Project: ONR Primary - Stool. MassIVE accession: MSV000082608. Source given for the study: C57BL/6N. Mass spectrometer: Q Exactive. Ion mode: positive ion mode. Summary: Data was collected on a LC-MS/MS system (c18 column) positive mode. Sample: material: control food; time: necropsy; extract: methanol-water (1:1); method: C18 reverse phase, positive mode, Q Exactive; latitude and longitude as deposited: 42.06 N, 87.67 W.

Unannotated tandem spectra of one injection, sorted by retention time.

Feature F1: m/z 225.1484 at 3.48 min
67.0546:56 79.0544:58 81.0700:83 93.0698:86 95.0491:61 95.0854:71 105.0699:61 119.0855:54 137.0961:51 161.0960:100 165.1273:60 194.1650:50 207.1375:65 225.1466:71

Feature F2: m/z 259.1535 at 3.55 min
57.0339:20 69.0701:36 81.0700:43 93.0698:36 95.0855:27 97.0648:19 97.1011:20 111.1168:16 121.1011:90 139.1116:100 149.0962:14 185.1173:14 203.1276:87 259.1519:56

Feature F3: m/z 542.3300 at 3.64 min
60.0812:8 70.0653:4 126.0246:8 127.0323:44 145.0429:10 146.0597:7 184.0903:3 185.0980:100 186.1053:11 255.0650:10 421.2499:4 498.3356:50 499.3378:8

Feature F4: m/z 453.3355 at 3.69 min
95.0855:92 107.0855:54 109.1011:100 119.0854:49 121.1011:62 133.1013:46 147.1168:61 149.1324:46 159.1168:47 173.1321:53 187.1481:54 201.1637:63 203.1794:57 453.3392:89

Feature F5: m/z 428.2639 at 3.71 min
70.0654:23 81.0700:27 95.0855:17 104.1068:14 166.1226:20 184.1331:57 202.1441:28 254.1386:16 332.2218:16 350.2323:27 368.2426:58 392.2431:59 410.2539:100 428.2591:51

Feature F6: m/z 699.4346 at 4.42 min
229.0746:10 247.0851:3 251.0947:4 269.1055:16 287.1162:3 333.1731:8 351.1841:11 369.1946:100 370.1980:10 387.2051:23

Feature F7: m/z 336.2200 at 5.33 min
67.0545:5 71.0857:5 81.0700:6 93.0698:6 95.0855:6 107.0853:5 109.1010:5 121.1011:5 136.0756:37 165.0545:21 182.0810:28 317.2088:10 318.2112:4 336.2214:100

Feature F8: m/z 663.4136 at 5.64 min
213.0794:8 229.0745:17 251.0968:8 255.0894:18 267.0901:19 269.1056:49 273.1024:9 285.1003:32 287.1172:11 333.1728:11 351.1838:55 369.1948:100 370.1981:6 663.4173:8

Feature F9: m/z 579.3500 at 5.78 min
67.0545:5 81.0698:4 95.0854:5 121.1008:3 123.1167:3 147.1164:4 155.0109:7 195.0986:4 267.1199:100 268.1232:11 335.2191:24 336.2212:3 337.2735:5 579.3507:88

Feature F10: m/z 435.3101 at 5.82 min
67.0547:32 71.0860:31 81.0700:46 83.0856:51 93.0702:35 95.0853:52 99.0807:27 107.0858:29 119.0858:27 133.1013:29 165.1282:25 399.2908:41 417.3000:74 435.3143:100

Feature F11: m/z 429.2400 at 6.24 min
67.0544:3 81.0699:3 93.0694:3 95.0854:5 109.1009:4 112.9995:4 121.1012:3 169.0259:16 393.2611:100 394.2634:11 411.2862:5 429.2423:14

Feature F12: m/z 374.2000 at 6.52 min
333.1733:56 334.1745:4 351.1841:100 352.1872:8 369.1943:19 374.1992:4

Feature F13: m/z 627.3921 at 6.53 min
333.1731:50 351.1427:4 351.1841:100 352.1863:8 369.1956:18 374.2012:3 627.3943:10

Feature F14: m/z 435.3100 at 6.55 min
67.0545:4 71.0857:5 81.0699:10 83.0854:3 93.0701:4 95.0854:8 97.1011:4 107.0854:4 109.1012:5 125.0954:3 165.0910:8 399.2887:8 417.2989:12 435.3145:100

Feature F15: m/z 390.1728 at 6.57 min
69.0701:4 81.0700:4 283.1143:3 349.1457:100 350.1486:8 367.1561:44 390.1714:3

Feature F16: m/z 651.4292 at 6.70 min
184.0733:9 198.1488:3 216.1598:10 333.1513:11 335.1666:100 335.2095:5 336.1684:10 353.1760:20

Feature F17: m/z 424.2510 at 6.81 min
67.0546:11 69.0702:13 81.0700:13 83.0855:7 93.0700:10 95.0854:16 107.0854:9 109.1010:14 125.0950:10 133.1005:12 330.2435:11 424.2483:100

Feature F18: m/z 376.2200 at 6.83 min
56.9654:4 239.0960:8 241.1118:5 253.1111:16 269.1059:9 271.1218:5 335.1892:61 336.1931:5 353.1999:100 354.2035:11 371.2115:7 376.2164:4

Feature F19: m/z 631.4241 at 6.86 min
213.0802:10 231.0907:8 253.1103:7 317.1778:5 335.1887:86 336.1926:6 353.1998:100 354.2037:10 371.2112:6 376.2156:3 631.4233:6

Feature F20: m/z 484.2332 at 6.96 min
75.9415:5 76.8975:6 78.8730:6 98.9022:6 118.9687:5 168.1335:7 189.0906:8 207.1013:100 231.1011:26 249.1134:12 332.0793:8 332.1274:7

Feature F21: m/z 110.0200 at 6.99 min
67.0545:8 72.9374:3 77.9989:12 81.0336:3 86.0064:4 87.0041:100 88.0041:5 90.9476:3 96.0093:9

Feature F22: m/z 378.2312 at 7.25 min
91.9124:5 109.1009:3 213.0798:19 229.0746:12 231.0901:15 319.1931:4 325.2056:3 337.2047:69 338.2088:9 355.2154:100 373.2285:6 378.2287:4

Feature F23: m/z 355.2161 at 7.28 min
61.0108:57 71.0861:41 75.0266:50 79.0211:63 81.0701:50 93.0366:55 95.0156:100 95.0853:48 100.1117:64 103.0753:61 109.1014:44 117.0733:70 131.0885:84 336.2896:83

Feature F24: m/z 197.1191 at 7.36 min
72.9373:33 74.9378:6 81.0700:4 84.0444:4 90.9476:6 91.0540:30 113.9637:100 114.9667:28 115.9641:53 131.9742:41 132.9588:6 132.9765:17 133.9748:13 155.9744:5

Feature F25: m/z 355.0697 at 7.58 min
61.0107:17 71.0855:5 73.0470:38 75.0262:7 79.0210:15 91.0573:100 93.0365:20 95.0159:26 117.0728:7 131.0882:16 268.9787:9 285.0087:51 303.0189:5 355.0706:34

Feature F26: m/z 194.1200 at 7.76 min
58.0656:19 71.9521:4 107.0492:2 111.9682:16 112.9665:5 129.9787:7 130.9663:4 135.0439:61 148.9774:8 152.0823:3 194.1171:100

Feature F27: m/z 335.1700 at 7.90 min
55.9348:1 72.9374:7 81.0700:1 90.9477:5 237.0570:5 243.0678:4 255.0668:5 281.0975:3 283.1147:5 329.1202:4 331.1346:12 332.1387:2 333.1507:34 335.1665:100

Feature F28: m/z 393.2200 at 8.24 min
62.9821:5 72.9373:4 224.8072:3 255.0234:23 307.1346:26 309.1504:34 311.1654:29 327.1597:28 328.1823:3 329.1403:5 329.1768:100 330.1799:6 347.1874:44 352.1927:4

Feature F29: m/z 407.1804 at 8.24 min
62.9821:26 70.9343:5 106.0709:5 127.9207:4 154.8628:5 221.8663:5 269.0397:44 286.7387:4 407.1801:100

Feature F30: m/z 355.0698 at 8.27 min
61.0109:8 73.0470:38 75.0263:9 79.0212:10 91.0574:100 93.0366:14 95.0158:18 117.0728:12 131.0885:8 268.9776:12 285.0092:53 286.0093:7 303.0174:9 355.0706:31

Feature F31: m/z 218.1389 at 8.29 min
68.0904:5 70.0655:4 91.9131:5 92.9748:4 129.0049:4 135.9266:24 153.9371:46 177.0073:5 177.1135:10 182.1173:6 200.1280:100 201.1306:4 218.1386:20

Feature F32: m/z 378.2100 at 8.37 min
72.9374:9 237.0574:6 333.1508:11 335.1666:61 337.1820:100 338.1860:9 353.1776:7 355.1929:83 356.1963:10 378.2085:8

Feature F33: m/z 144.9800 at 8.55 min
62.9294:22 103.9555:9 121.9661:100 144.9820:5

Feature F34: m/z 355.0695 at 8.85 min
61.0108:17 73.0470:33 75.0263:7 77.0055:7 79.0211:22 91.0574:100 93.0367:32 95.0160:32 103.0754:13 117.0731:24 131.0886:13 285.0091:54 331.3021:12 355.0692:37

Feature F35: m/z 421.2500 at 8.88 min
91.9104:7 128.0094:6 335.1666:19 337.1813:20 339.1976:23 355.1919:11 357.2091:100 375.2201:35

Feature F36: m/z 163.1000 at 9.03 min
71.9295:3 72.9373:34 90.9476:16 113.9636:85 121.0757:4 122.0711:9 122.0835:3 123.0795:6 131.9741:40 133.9532:3 135.0913:4 136.0867:4 154.9893:3 163.0975:100

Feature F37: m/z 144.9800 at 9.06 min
62.9294:20 103.9554:10 121.9661:100 144.9820:5

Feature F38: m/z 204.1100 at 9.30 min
72.9373:7 113.9636:100 122.0710:3 131.9742:43 154.9902:12 163.0977:4 204.1124:8

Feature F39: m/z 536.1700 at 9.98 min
73.0472:10 91.0573:21 149.0451:16 167.0555:43 223.0639:6 225.0429:7 239.0938:10 281.0495:11 283.0301:7 299.0613:100 300.0607:9 344.9768:17 359.0285:8 415.0361:8

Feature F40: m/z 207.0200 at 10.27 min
115.9641:100 116.9721:5 133.9745:33 156.9909:5 165.9918:6 184.0015:11

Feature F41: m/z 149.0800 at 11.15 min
64.9630:4 69.0241:4 76.0598:3 80.0502:4 97.0134:4 107.0609:6 108.0557:7 122.0714:5 126.0662:8 149.0825:100

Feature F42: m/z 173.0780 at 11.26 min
69.9418:6 79.1059:6 173.0786:100

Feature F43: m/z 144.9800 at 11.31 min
62.9294:19 84.0807:3 103.9555:8 120.9645:3 121.9660:100 144.9820:6

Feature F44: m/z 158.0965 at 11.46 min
56.0503:3 102.0914:16 115.9641:4 158.0966:100

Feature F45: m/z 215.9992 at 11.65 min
83.9902:52 86.0065:54 87.9770:100 165.9365:49 174.1019:54
